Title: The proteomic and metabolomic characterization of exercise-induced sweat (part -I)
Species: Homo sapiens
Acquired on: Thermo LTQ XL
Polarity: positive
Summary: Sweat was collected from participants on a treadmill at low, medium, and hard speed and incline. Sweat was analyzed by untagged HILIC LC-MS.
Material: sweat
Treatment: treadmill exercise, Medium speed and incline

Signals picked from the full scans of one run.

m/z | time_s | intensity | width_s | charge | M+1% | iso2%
159.076 | 378 | 1.5e6 | 2 | - | - | -
198.085 | 379 | 4.3e5 | 3 | - | - | -
186.870 | 379 | 1.6e5 | 2 | - | - | -
72.081 | 380 | 1.5e5 | 6 | - | - | -
86.096 | 382 | 1.8e5 | 5 | - | - | -
87.091 | 383 | 2.3e5 | 1 | - | - | -
72.081 | 384 | 1.4e5 | 4 | - | - | -
75.100 | 386 | 1.5e5 | 16 | - | - | -
154.074 | 387 | 3.8e6 | 2 | - | - | -
148.060 | 387 | 3.2e6 | 2 | 1 | 6 | -
130.049 | 387 | 2.2e5 | 2 | - | - | -
136.064 | 387 | 2.1e5 | 2 | - | - | -
153.071 | 387 | 1.6e5 | 1 | - | - | -
90.055 | 388 | 2.3e5 | 29 | - | - | -
124.087 | 389 | 1.7e5 | 3 | - | - | -
156.076 | 391 | 5.0e6 | 4 | 1 | 8 | -
165.088 | 391 | 2.6e6 | 6 | - | - | -
164.084 | 392 | 1.5e5 | 2 | - | - | -
72.081 | 393 | 1.9e5 | 2 | - | - | -
139.055 | 396 | 4.5e5 | 2 | - | - | -
134.044 | 396 | 2.9e5 | 2 | - | - | -
75.100 | 396 | 1.6e5 | 3 | - | - | -
124.086 | 397 | 1.7e5 | 1 | - | - | -
86.096 | 399 | 1.7e5 | 10 | - | - | -
186.879 | 399 | 1.7e5 | 2 | - | - | -
73.076 | 400 | 1.5e5 | 5 | - | - | -
249.108 | 401 | 1.5e5 | 2 | - | - | -
75.100 | 403 | 1.8e5 | 7 | - | - | -
86.096 | 405 | 1.8e5 | 3 | - | - | -
75.099 | 406 | 1.6e5 | 2 | - | - | -
124.087 | 407 | 1.6e5 | 6 | - | - | -
72.081 | 407 | 1.6e5 | 12 | - | - | -
165.088 | 408 | 1.4e5 | 3 | - | - | -
139.119 | 411 | 1.9e5 | 21 | - | - | -
75.100 | 413 | 1.8e5 | 5 | - | - | -
139.118 | 416 | 1.7e5 | 7 | - | - | -
124.087 | 417 | 1.4e5 | 7 | - | - | -
90.055 | 417 | 2.0e5 | 3 | - | - | -
75.100 | 418 | 2.0e5 | 11 | - | - | -
124.087 | 419 | 2.0e5 | 3 | - | - | -
86.096 | 420 | 1.8e5 | 15 | - | - | -
72.081 | 421 | 1.7e5 | 6 | - | - | -
186.878 | 422 | 2.0e5 | 3 | - | - | -
186.863 | 423 | 2.0e5 | 1 | - | - | -
124.087 | 427 | 1.6e5 | 10 | - | - | -
87.091 | 428 | 2.4e5 | 3 | - | - | -
186.874 | 428 | 2.1e5 | 1 | - | - | -
186.884 | 429 | 1.7e5 | 2 | - | - | -
185.127 | 432 | 6.7e6 | 3 | - | - | -
175.119 | 432 | 4.1e6 | 3 | 1 | 6 | -
79.989 | 432 | 7.1e5 | 51 | - | - | -
359.238 | 432 | 2.3e5 | 3 | - | - | -
249.045 | 433 | 1.1e6 | 3 | - | - | -
186.876 | 434 | 1.8e5 | 1 | - | - | -
72.081 | 435 | 1.6e5 | 7 | - | - | -
86.096 | 437 | 1.6e5 | 12 | - | - | -
139.119 | 437 | 1.6e5 | 16 | - | - | -
75.100 | 438 | 1.9e5 | 7 | - | - | -
154.124 | 441 | 2.1e5 | 3 | - | - | -
155.127 | 442 | 6.4e6 | 3 | - | - | -
147.112 | 442 | 2.3e6 | 3 | 1 | 6 | -
137.103 | 442 | 5.1e5 | 2 | - | - | -
130.086 | 442 | 3.1e5 | 2 | - | - | -
116.070 | 445 | 9.4e5 | 3 | - | - | -
133.097 | 446 | 5.8e6 | 3 | 1 | 5 | -
115.086 | 446 | 8.5e5 | 4 | - | - | -
285.119 | 446 | 2.5e5 | 1 | - | - | -
156.077 | 446 | 1.9e5 | 2 | - | - | -
70.065 | 446 | 1.4e5 | 4 | - | - | -
72.080 | 446 | 2.0e5 | 10 | - | - | -
186.886 | 448 | 1.8e5 | 2 | - | - | -
86.096 | 449 | 1.9e5 | 1 | - | - | -
186.867 | 450 | 1.8e5 | 5 | - | - | -
90.091 | 451 | 2.8e5 | 9 | - | - | -
86.096 | 453 | 1.5e5 | 1 | - | - | -
139.119 | 454 | 2.5e5 | 3 | - | - | -
72.080 | 454 | 1.5e5 | 2 | - | - | -
139.119 | 456 | 1.4e5 | 1 | - | - | -
212.149 | 458 | 1.6e5 | 5 | - | - | -
75.100 | 458 | 1.9e5 | 17 | - | - | -
124.086 | 459 | 1.6e5 | 2 | - | - | -
72.080 | 460 | 1.6e5 | 5 | - | - | -
186.877 | 461 | 1.8e5 | 1 | - | - | -
186.872 | 466 | 1.7e5 | 1 | - | - | -
139.118 | 469 | 1.6e5 | 4 | - | - | -
72.081 | 472 | 1.6e5 | 5 | - | - | -
124.087 | 472 | 1.5e5 | 1 | - | - | -
124.087 | 475 | 1.5e5 | 1 | - | - | -
73.076 | 475 | 1.5e5 | 2 | - | - | -
86.096 | 478 | 2.0e5 | 25 | - | - | -
75.100 | 484 | 2.1e5 | 17 | - | - | -
186.873 | 485 | 2.1e5 | 2 | - | - | -
115.086 | 485 | 1.4e5 | 1 | - | - | -
86.096 | 486 | 2.3e5 | 7 | - | - | -
72.081 | 487 | 1.6e5 | 8 | - | - | -
75.100 | 488 | 1.8e5 | 7 | - | - | -
212.148 | 488 | 1.5e5 | 1 | - | - | -
139.119 | 488 | 1.5e5 | 3 | - | - | -
152.036 | 492 | 1.9e5 | 2 | - | - | -
87.091 | 493 | 2.4e5 | 23 | - | - | -
186.877 | 493 | 1.7e5 | 2 | - | - | -
124.086 | 493 | 1.4e5 | 1 | - | - | -
153.033 | 494 | 2.1e5 | 3 | - | - | -
115.086 | 494 | 1.6e5 | 2 | - | - | -
186.872 | 495 | 2.0e5 | 4 | - | - | -
186.882 | 495 | 2.0e5 | 3 | - | - | -
151.035 | 497 | 1.3e6 | 11 | 1 | 12 | 18
75.100 | 497 | 1.9e5 | 6 | - | - | -
90.091 | 497 | 2.6e5 | 38 | - | - | -
116.070 | 498 | 2.1e5 | 8 | - | - | -
72.080 | 499 | 1.6e5 | 2 | - | - | -
186.884 | 500 | 2.1e5 | 2 | - | - | -
153.033 | 500 | 1.8e5 | 2 | - | - | -
115.086 | 500 | 1.5e5 | 4 | - | - | -
186.869 | 503 | 2.3e5 | 2 | - | - | -
139.118 | 503 | 1.4e5 | 2 | - | - | -
73.076 | 504 | 1.4e5 | 2 | - | - | -
86.096 | 504 | 2.2e5 | 6 | - | - | -
72.080 | 504 | 1.7e5 | 9 | - | - | -
186.877 | 507 | 1.7e5 | 1 | - | - | -
139.118 | 507 | 1.5e5 | 2 | - | - | -
87.091 | 509 | 2.0e5 | 3 | - | - | -
86.096 | 509 | 2.3e5 | 6 | - | - | -
195.122 | 509 | 3.4e5 | 69 | - | - | -
186.872 | 510 | 1.7e5 | 2 | - | - | -
75.100 | 513 | 1.8e5 | 11 | - | - | -
72.080 | 513 | 1.9e5 | 3 | - | - | -
115.087 | 513 | 1.8e5 | 2 | - | - | -
139.118 | 516 | 1.7e5 | 1 | - | - | -
115.086 | 517 | 1.4e5 | 2 | - | - | -
72.081 | 517 | 1.7e5 | 6 | - | - | -
87.091 | 523 | 2.1e5 | 16 | - | - | -
72.081 | 525 | 1.6e5 | 3 | - | - | -
186.883 | 525 | 2.0e5 | 1 | - | - | -
116.070 | 526 | 2.3e5 | 16 | - | - | -
74.060 | 528 | 3.5e5 | 30 | - | - | -
186.868 | 528 | 1.7e5 | 1 | - | - | -
72.081 | 528 | 1.8e5 | 2 | - | - | -
86.096 | 530 | 2.3e5 | 3 | - | - | -
151.035 | 530 | 1.5e5 | 1 | - | - | -
75.100 | 531 | 1.7e5 | 2 | - | - | -
116.070 | 532 | 2.2e5 | 12 | - | - | -
186.870 | 532 | 2.1e5 | 1 | - | - | -
212.149 | 532 | 1.5e5 | 3 | - | - | -
75.099 | 533 | 1.7e5 | 3 | - | - | -
72.081 | 534 | 1.7e5 | 3 | - | - | -
124.086 | 534 | 1.4e5 | 2 | - | - | -
86.096 | 534 | 1.6e5 | 1 | - | - | -
240.181 | 535 | 1.4e5 | 2 | - | - | -
186.872 | 536 | 1.9e5 | 2 | - | - | -
75.100 | 538 | 1.7e5 | 1 | - | - | -
86.096 | 539 | 1.9e5 | 3 | - | - | -
86.096 | 541 | 2.2e5 | 2 | - | - | -
87.091 | 542 | 2.3e5 | 13 | - | - | -
90.091 | 542 | 2.2e5 | 16 | - | - | -
75.100 | 543 | 1.7e5 | 10 | - | - | -
86.096 | 544 | 1.7e5 | 1 | - | - | -
116.070 | 545 | 2.7e5 | 6 | - | - | -
72.080 | 546 | 1.7e5 | 3 | - | - | -
186.879 | 549 | 2.4e5 | 2 | - | - | -
186.869 | 550 | 2.3e5 | 3 | - | - | -
72.080 | 550 | 1.9e5 | 4 | - | - | -
86.096 | 553 | 1.9e5 | 31 | - | - | -
105.042 | 554 | 5.0e5 | 22 | - | - | -
186.869 | 557 | 1.8e5 | 3 | - | - | -
75.100 | 558 | 1.9e5 | 3 | - | - | -
186.883 | 559 | 2.0e5 | 3 | - | - | -
75.099 | 561 | 1.7e5 | 4 | - | - | -
72.081 | 561 | 1.9e5 | 7 | - | - | -
73.076 | 562 | 2.1e5 | 3 | - | - | -
186.893 | 562 | 1.4e5 | 2 | - | - | -
90.091 | 563 | 2.0e5 | 9 | - | - | -
87.091 | 564 | 2.2e5 | 23 | - | - | -
116.070 | 566 | 2.4e5 | 20 | - | - | -
186.859 | 568 | 1.9e5 | 4 | - | - | -
75.100 | 570 | 1.9e5 | 4 | - | - | -
186.883 | 570 | 1.9e5 | 2 | - | - | -
90.091 | 571 | 2.2e5 | 1 | - | - | -
116.070 | 571 | 1.8e5 | 2 | - | - | -
186.857 | 573 | 2.1e5 | 1 | - | - | -
90.091 | 573 | 1.4e5 | 3 | - | - | -
186.890 | 574 | 1.9e5 | 2 | - | - | -
116.070 | 574 | 1.9e5 | 2 | - | - | -
75.100 | 574 | 1.7e5 | 4 | - | - | -
186.878 | 577 | 2.3e5 | 2 | - | - | -
90.091 | 577 | 1.7e5 | 1 | - | - | -
72.080 | 577 | 1.5e5 | 2 | - | - | -
116.070 | 578 | 2.4e5 | 9 | - | - | -
74.096 | 579 | 3.7e6 | 301 | - | - | -
86.096 | 579 | 2.0e5 | 8 | - | - | -
90.091 | 580 | 1.9e5 | 6 | - | - | -
72.081 | 581 | 1.5e5 | 1 | - | - | -
100.112 | 582 | 1.2e6 | 211 | - | - | -
75.100 | 582 | 1.7e5 | 5 | - | - | -
87.091 | 584 | 1.9e5 | 4 | - | - | -
73.076 | 587 | 1.5e5 | 3 | - | - | -
116.070 | 587 | 1.7e5 | 2 | - | - | -
116.070 | 589 | 1.9e5 | 3 | - | - | -
186.865 | 590 | 2.1e5 | 1 | - | - | -
86.096 | 591 | 1.9e5 | 3 | - | - | -
